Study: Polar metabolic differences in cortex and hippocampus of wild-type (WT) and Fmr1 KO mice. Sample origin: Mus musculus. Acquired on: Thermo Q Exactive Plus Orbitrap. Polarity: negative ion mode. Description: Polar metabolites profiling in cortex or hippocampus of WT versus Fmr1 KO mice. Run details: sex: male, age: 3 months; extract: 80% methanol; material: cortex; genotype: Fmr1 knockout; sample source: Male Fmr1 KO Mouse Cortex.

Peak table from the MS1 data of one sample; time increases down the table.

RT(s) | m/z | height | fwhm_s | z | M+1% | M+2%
315 | 184.062 | 5.2e4 | 6 | - | - | -
315 | 258.921 | 4.8e4 | 19 | - | - | -
315 | 72.992 | 4.4e4 | 7 | - | - | -
315 | 161.064 | 4.2e4 | 21 | - | - | -
315 | 158.015 | 4.2e4 | 13 | - | - | -
315 | 247.045 | 4.1e4 | 13 | - | - | -
315 | 119.060 | 4.1e4 | 9 | - | - | -
315 | 138.066 | 3.9e4 | 10 | - | - | -
315 | 220.008 | 3.0e4 | 10 | - | - | -
316 | 346.119 | 5.6e4 | 19 | - | - | -
317 | 188.060 | 2.4e5 | 19 | - | - | -
317 | 136.027 | 1.1e5 | 17 | - | - | -
317 | 258.079 | 7.6e4 | 21 | - | - | -
317 | 331.008 | 3.4e4 | 16 | - | - | -
317 | 329.037 | 3.1e4 | 13 | - | - | -
318 | 88.995 | 2.0e5 | 6 | - | - | -
318 | 197.005 | 1.1e5 | 21 | - | - | -
318 | 172.986 | 9.4e4 | 20 | - | - | -
318 | 203.103 | 8.7e4 | 30 | - | - | -
318 | 187.124 | 4.6e4 | 10 | - | - | -
318 | 220.178 | 3.8e4 | 20 | - | - | -
318 | 134.022 | 3.7e4 | 6 | - | - | -
318 | 123.901 | 3.6e4 | 7 | - | - | -
318 | 202.108 | 3.6e4 | 6 | - | - | -
318 | 250.039 | 3.6e4 | 19 | - | - | -
318 | 352.990 | 3.6e4 | 13 | - | - | -
318 | 187.016 | 3.2e4 | 7 | - | - | -
318 | 97.149 | 3.2e4 | 17 | - | - | -
320 | 89.050 | 2.6e5 | 7 | - | - | -
320 | 89.032 | 2.3e5 | 9 | - | - | -
320 | 91.039 | 1.8e5 | 24 | - | - | -
320 | 187.032 | 1.7e5 | 9 | - | - | -
321 | 89.028 | 2.7e5 | 6 | - | - | -
321 | 272.972 | 7.1e4 | 19 | - | - | -
321 | 226.083 | 5.2e4 | 23 | - | - | -
321 | 318.082 | 4.7e4 | 13 | - | - | -
321 | 135.035 | 4.6e4 | 13 | - | - | -
321 | 138.018 | 4.4e4 | 7 | - | - | -
321 | 360.072 | 4.3e4 | 33 | 1 | 14 | -
321 | 288.108 | 4.1e4 | 10 | - | - | -
